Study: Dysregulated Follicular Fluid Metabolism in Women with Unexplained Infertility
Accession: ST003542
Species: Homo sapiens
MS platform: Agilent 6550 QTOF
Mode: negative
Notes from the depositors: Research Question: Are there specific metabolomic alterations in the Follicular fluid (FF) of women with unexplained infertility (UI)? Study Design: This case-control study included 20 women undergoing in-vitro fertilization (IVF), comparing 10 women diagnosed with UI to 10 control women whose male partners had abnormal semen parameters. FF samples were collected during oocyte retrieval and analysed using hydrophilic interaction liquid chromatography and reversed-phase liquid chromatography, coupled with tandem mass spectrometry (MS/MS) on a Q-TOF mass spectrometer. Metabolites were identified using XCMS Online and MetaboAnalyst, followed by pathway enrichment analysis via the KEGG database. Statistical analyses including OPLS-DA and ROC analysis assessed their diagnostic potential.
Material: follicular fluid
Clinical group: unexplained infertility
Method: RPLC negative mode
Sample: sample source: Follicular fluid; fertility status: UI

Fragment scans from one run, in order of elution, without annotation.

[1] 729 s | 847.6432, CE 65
m/z|rel_int
168.042|100
169.044|4

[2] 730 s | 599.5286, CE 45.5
m/z|rel_int
118.993|61
141.014|53
168.041|49
211.956|50
224.021|70
279.966|50
302.983|87
317.025|96
346.992|55
350.983|100
361.980|54
370.956|55
376.966|65
388.965|48
426.970|48
448.007|59
449.972|62
454.976|48

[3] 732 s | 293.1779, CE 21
m/z|rel_int
126.999|11
132.983|10
133.020|10
136.087|16
143.002|11
154.989|14
178.986|15
183.012|16
193.157|37
205.007|11
214.991|10
216.991|15
228.987|16
234.975|11
253.992|11
254.975|11
256.980|11
293.179|100

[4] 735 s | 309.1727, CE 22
m/z|rel_int
149.095|42
183.011|100
184.017|22
197.025|7
200.994|6
202.990|10
204.987|9
217.001|6
231.001|5
240.990|14
242.985|10
244.983|9
262.978|6
264.984|7
272.992|7
288.988|5
290.988|22
309.172|33

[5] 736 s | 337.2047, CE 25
m/z|rel_int
116.993|9
119.050|8
130.989|8
166.992|11
183.010|100
184.018|16
197.026|9
212.996|7
216.990|8
230.988|9
248.994|10
254.984|20
276.986|12
278.986|13
290.986|14
298.997|10
318.984|11
337.205|21

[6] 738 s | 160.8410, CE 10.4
m/z|rel_int
114.999|10
118.029|22
142.997|34
143.865|38
160.842|100

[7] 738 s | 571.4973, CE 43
m/z|rel_int
165.859|49
197.020|48
226.016|50
230.995|52
245.985|53
253.004|67
292.995|53
312.976|64
314.981|65
328.998|69
341.002|76
350.981|75
352.951|100
354.982|79
368.003|53
426.980|69
432.989|48
474.977|62

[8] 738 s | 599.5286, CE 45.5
m/z|rel_int
110.981|49
146.869|100
241.213|60
256.981|76
316.993|52
330.943|51
340.984|55
346.994|49
355.003|67
364.981|68
374.971|50
376.979|52
381.026|52
390.978|53
416.970|65
442.965|49
460.983|64
476.922|51

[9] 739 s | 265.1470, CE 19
m/z|rel_int
121.029|17
130.992|11
135.007|8
136.996|8
143.034|7
144.992|7
147.008|10
178.988|8
179.031|8
206.997|9
216.982|13
217.985|7
225.004|7
244.974|12
245.005|9
246.970|7
246.997|7
265.148|100

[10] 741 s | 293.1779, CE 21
m/z|rel_int
111.005|10
136.088|8
178.992|14
183.016|8
192.115|17
194.161|11
205.009|10
228.989|21
234.980|7
234.999|6
244.983|8
246.981|6
254.986|10
266.984|7
268.976|6
272.996|7
275.012|7
293.179|100

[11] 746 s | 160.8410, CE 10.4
m/z|rel_int
118.027|20
119.033|7
123.001|11
132.036|21
140.990|14
143.856|7
160.841|100

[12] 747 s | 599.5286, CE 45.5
m/z|rel_int
111.086|66
112.982|67
168.985|61
178.996|73
187.095|66
222.112|58
224.063|66
284.992|96
310.984|58
312.984|91
313.987|65
316.979|76
324.023|57
373.008|57
376.985|100
416.992|100
426.928|58
522.971|82

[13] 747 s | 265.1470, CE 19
m/z|rel_int
121.028|14
146.996|7
147.010|10
148.865|11
152.051|8
178.988|13
179.028|7
180.993|7
202.993|9
205.104|8
216.991|45
229.881|8
240.984|7
244.984|8
245.004|8
246.990|16
248.985|8
265.147|100

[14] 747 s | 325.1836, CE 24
m/z|rel_int
140.988|6
149.097|21
160.845|7
183.012|63
184.017|27
197.025|10
198.032|6
214.993|6
238.054|20
238.987|9
242.984|8
244.992|8
267.005|6
276.991|7
305.988|8
306.946|6
309.009|6
325.184|100

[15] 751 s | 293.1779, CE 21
m/z|rel_int
136.090|14
140.993|13
168.990|12
178.990|11
183.012|16
192.116|18
193.162|14
216.987|26
226.000|11
228.985|31
229.004|14
233.010|14
252.993|12
254.984|29
256.967|14
266.979|14
275.001|14
293.177|100

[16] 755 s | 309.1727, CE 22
m/z|rel_int
116.995|10
130.994|9
149.097|41
152.085|10
183.011|100
184.018|24
204.989|24
224.990|7
240.987|9
242.985|16
243.006|7
250.994|10
268.983|12
272.996|9
288.991|8
290.991|18
292.998|7
309.174|49

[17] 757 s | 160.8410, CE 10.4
m/z|rel_int
101.992|37
108.004|24
119.003|30
142.990|9
160.839|100

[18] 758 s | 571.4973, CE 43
m/z|rel_int
106.989|53
140.991|51
161.050|73
164.836|50
266.972|62
268.988|54
302.991|76
314.983|70
319.203|74
324.990|64
332.987|72
348.976|68
352.981|62
372.987|62
406.990|100
408.993|89
418.883|55
472.984|56

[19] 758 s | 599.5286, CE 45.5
m/z|rel_int
101.059|56
104.950|60
144.867|76
185.991|79
187.078|69
208.955|56
272.012|53
326.990|67
342.979|54
350.987|70
376.981|100
377.981|64
382.964|63
396.992|69
416.995|87
424.972|94
456.955|59
470.980|62

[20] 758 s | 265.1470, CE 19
m/z|rel_int
107.047|9
116.996|10
119.014|13
120.019|7
147.008|10
164.997|8
178.992|13
185.875|9
187.872|6
197.985|5
203.003|5
204.988|6
205.104|6
206.987|5
216.988|29
228.988|10
244.984|7
265.147|100

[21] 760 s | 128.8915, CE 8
m/z|rel_int
111.010|27
128.892|100

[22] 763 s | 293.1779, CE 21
m/z|rel_int
116.997|20
136.088|12
183.012|20
192.115|15
193.159|30
204.990|12
206.989|20
232.985|15
244.987|13
248.998|12
252.987|13
254.982|20
266.975|19
266.991|24
272.994|18
274.986|11
275.013|11
293.178|100

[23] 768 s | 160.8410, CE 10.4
m/z|rel_int
116.900|30
119.033|24
140.993|22
160.840|100

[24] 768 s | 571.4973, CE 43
m/z|rel_int
125.092|100
142.994|46
146.868|52
204.988|97
231.018|83
326.972|37
336.981|36
337.012|48
346.994|39
357.944|36
364.982|41
374.979|71
389.005|36
395.986|37
396.973|37
428.978|39
431.977|45
534.983|56

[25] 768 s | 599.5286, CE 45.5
m/z|rel_int
130.990|46
144.870|46
145.049|45
154.990|52
200.999|53
252.992|52
270.011|70
278.706|60
310.990|45
326.987|96
328.989|62
352.993|49
360.974|52
376.980|100
386.955|54
395.979|47
474.989|61
494.992|51

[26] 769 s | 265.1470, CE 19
m/z|rel_int
116.995|9
118.992|8
121.029|13
146.865|14
147.006|21
150.885|10
164.004|8
164.997|8
178.954|8
178.990|9
179.036|12
216.990|38
228.985|8
239.965|8
244.982|22
245.003|18
248.991|11
265.146|100

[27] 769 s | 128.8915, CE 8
m/z|rel_int
128.868|18
128.891|100
128.969|11
128.989|9
129.159|5

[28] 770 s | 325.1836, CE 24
m/z|rel_int
113.001|5
114.993|7
116.998|6
149.095|11
183.012|46
184.014|13
197.028|7
238.049|12
238.995|6
242.982|13
244.986|5
265.148|5
266.991|6
278.988|5
284.997|7
304.979|7
306.982|6
325.184|100

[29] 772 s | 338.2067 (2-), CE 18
m/z|rel_int
183.011|100
184.017|35
204.989|23
212.978|27
216.986|22
236.994|23
254.985|39
278.984|55
290.988|21
298.990|46
300.989|28
318.981|21
320.977|27
320.996|22
338.210|16
340.202|97
340.983|61
341.201|48

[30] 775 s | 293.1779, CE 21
m/z|rel_int
113.013|11
136.088|24
154.994|14
163.001|13
168.991|15
180.988|13
188.991|9
222.989|10
228.991|28
232.998|9
234.997|14
242.983|16
254.985|20
255.005|9
266.984|13
272.993|16
276.992|17
293.177|100

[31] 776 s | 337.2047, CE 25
m/z|rel_int
166.991|12
170.003|11
183.012|100
184.017|18
216.989|18
232.983|16
242.984|11
254.986|27
266.984|12
272.994|15
278.985|25
290.982|18
296.995|18
298.992|14
300.990|16
316.986|13
318.985|15
337.206|37

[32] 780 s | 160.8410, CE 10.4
m/z|rel_int
113.003|35
119.012|23
129.866|21
129.882|4
142.993|33
143.018|6
160.843|100

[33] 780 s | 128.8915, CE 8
m/z|rel_int
112.134|4
128.891|100

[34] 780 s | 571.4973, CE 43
m/z|rel_int
125.092|100
144.867|59
164.837|54
179.051|46
232.988|47
245.008|48
278.732|56
309.983|50
325.032|43
330.997|43
350.030|45
354.972|42
357.990|63
364.984|45
378.977|53
388.994|47
412.961|50
534.967|75

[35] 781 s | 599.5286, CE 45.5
m/z|rel_int
125.097|89
136.987|54
166.964|62
187.090|48
211.001|62
221.118|58
254.768|78
274.983|49
278.989|61
279.987|47
302.986|100
336.011|63
342.984|48
352.983|54
376.982|66
377.000|51
389.020|48
416.997|63

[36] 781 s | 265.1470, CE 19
m/z|rel_int
107.050|9
116.998|11
121.030|13
138.999|10
146.866|16
147.007|14
148.861|9
150.886|24
154.998|11
178.992|17
182.988|16
216.989|47
217.990|10
226.991|11
244.984|16
247.000|17
248.998|11
265.146|100

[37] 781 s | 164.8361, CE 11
m/z|rel_int
110.020|10
111.002|12
114.998|30
116.983|10
116.995|39
121.861|11
124.015|12
128.993|14
144.990|19
152.008|24
164.836|100

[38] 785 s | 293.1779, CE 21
m/z|rel_int
130.993|9
136.087|9
178.991|12
188.991|9
193.160|18
214.987|10
216.989|11
224.985|9
228.988|34
248.996|14
254.984|9
256.984|15
264.995|9
266.985|9
272.994|18
276.990|12
279.976|10
293.179|100

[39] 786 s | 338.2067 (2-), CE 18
m/z|rel_int
171.003|14
183.011|73
214.994|16
216.989|58
236.996|40
252.989|26
254.984|22
255.002|13
258.999|19
278.987|48
290.985|27
298.994|17
300.980|15
318.985|42
320.989|14
340.202|100
340.985|88
341.195|26

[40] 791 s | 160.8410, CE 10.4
m/z|rel_int
118.026|24
143.574|7
160.842|100

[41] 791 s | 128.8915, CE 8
m/z|rel_int
108.986|7
112.009|6
127.047|3
128.891|100

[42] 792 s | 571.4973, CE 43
m/z|rel_int
113.000|68
146.863|85
164.838|100
176.995|62
182.988|93
202.002|52
204.002|65
242.985|61
268.800|64
287.009|50
302.986|66
317.061|57
325.020|80
346.997|50
350.989|64
397.037|60
444.990|54
464.976|72

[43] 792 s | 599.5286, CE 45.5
m/z|rel_int
101.063|78
144.867|90
190.991|98
193.009|96
206.968|77
258.762|93
306.982|78
323.991|78
326.984|95
329.002|85
344.974|73
346.994|77
354.979|80
364.988|100
386.003|69
390.972|72
396.986|90
450.999|74

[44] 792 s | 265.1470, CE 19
m/z|rel_int
116.997|12
119.014|8
121.029|12
146.866|13
147.009|8
148.861|11
152.997|7
178.991|7
179.033|8
187.872|11
190.988|13
216.989|20
221.003|10
226.992|10
229.880|10
238.996|8
244.988|8
265.146|100

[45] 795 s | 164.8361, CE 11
m/z|rel_int
109.026|1
111.013|8
113.051|2
114.996|10
116.995|11
118.995|5
122.932|8
124.007|5
144.990|8
164.837|100

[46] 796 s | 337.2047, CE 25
m/z|rel_int
116.996|10
154.993|8
183.012|100
184.018|14
193.009|8
204.989|12
216.990|14
250.992|9
252.990|10
254.985|14
266.985|14
278.986|17
290.987|15
298.994|10
300.989|10
316.983|11
318.985|8
337.207|19

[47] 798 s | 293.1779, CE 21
m/z|rel_int
108.990|15
128.896|12
142.868|12
143.853|13
168.990|16
192.111|18
193.156|24
206.988|19
216.988|13
220.987|18
228.988|19
230.984|12
244.985|17
248.993|16
252.988|15
254.985|13
266.984|18
293.179|100

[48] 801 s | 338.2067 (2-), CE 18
m/z|rel_int
116.996|35
183.011|100
184.017|27
216.986|23
236.995|27
254.984|36
278.985|39
280.981|20
290.987|22
298.991|29
300.988|24
318.982|37
320.980|32
320.998|29
340.201|87
340.987|60
341.178|24
341.202|34

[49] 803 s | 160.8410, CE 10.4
m/z|rel_int
118.024|14
140.985|10
160.842|100

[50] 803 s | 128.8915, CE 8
m/z|rel_int
104.989|27
109.008|37
128.891|100

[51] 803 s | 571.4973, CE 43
m/z|rel_int
125.994|45
144.870|39
146.865|46
187.004|31
193.004|43
204.990|39
262.997|62
264.990|100
286.005|39
290.961|31
305.992|43
326.989|32
346.964|31
395.953|37
418.963|33
427.897|31
445.969|33
471.941|31

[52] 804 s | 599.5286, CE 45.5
m/z|rel_int
146.862|57
152.881|59
160.839|92
264.988|54
266.984|60
286.991|56
304.982|63
314.981|63
326.991|100
342.979|53
346.994|76
352.976|53
377.973|54
390.982|71
396.993|57
401.984|54
404.978|61
434.971|63

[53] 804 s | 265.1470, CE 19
m/z|rel_int
123.853|8
132.992|12
146.867|17
147.008|17
157.012|10
178.980|8
178.995|8
181.109|6
182.998|7
196.998|9
204.988|8
206.978|15
216.989|42
228.988|6
244.981|8
246.997|12
248.986|8
265.146|100

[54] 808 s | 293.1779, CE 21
m/z|rel_int
129.016|11
136.090|16
140.997|14
176.991|13
190.992|13
206.987|13
228.989|28
242.986|11
244.985|17
246.984|11
248.994|11
252.987|11
254.989|20
256.980|11
256.996|11
266.984|23
272.995|18
293.177|100

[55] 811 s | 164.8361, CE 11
m/z|rel_int
107.036|14
108.018|5
116.994|17
120.937|6
120.986|3
121.030|23
121.940|18
122.932|9
126.988|6
129.869|21
144.986|4
164.835|100

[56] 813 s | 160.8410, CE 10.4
m/z|rel_int
116.991|14
118.893|7
119.013|7
135.003|20
142.991|15
160.842|100

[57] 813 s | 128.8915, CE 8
m/z|rel_int
128.892|100
128.918|3
128.997|16
129.278|3

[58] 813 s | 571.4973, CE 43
m/z|rel_int
108.983|54
132.886|56
158.989|54
162.839|74
168.990|69
180.993|71
183.002|53
204.818|63
226.995|55
314.987|65
318.974|65
326.978|59
340.732|53
342.979|100
390.984|62
414.968|68
426.695|59
464.983|65

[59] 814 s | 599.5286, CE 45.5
m/z|rel_int
123.071|31
125.096|57
148.862|28
169.009|37
187.097|100
198.975|39
218.927|41
221.116|35
297.291|34
320.952|31
342.972|31
376.991|58
386.058|28
392.979|47
410.995|32
435.007|46
454.973|37
500.969|28

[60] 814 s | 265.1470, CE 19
m/z|rel_int
136.983|7
146.868|7
147.007|11
148.863|13
150.997|6
151.039|13
178.992|10
179.035|7
180.000|7
196.984|8
199.000|20
206.985|7
214.989|11
216.990|30
228.989|6
229.014|7
244.979|15
265.145|100
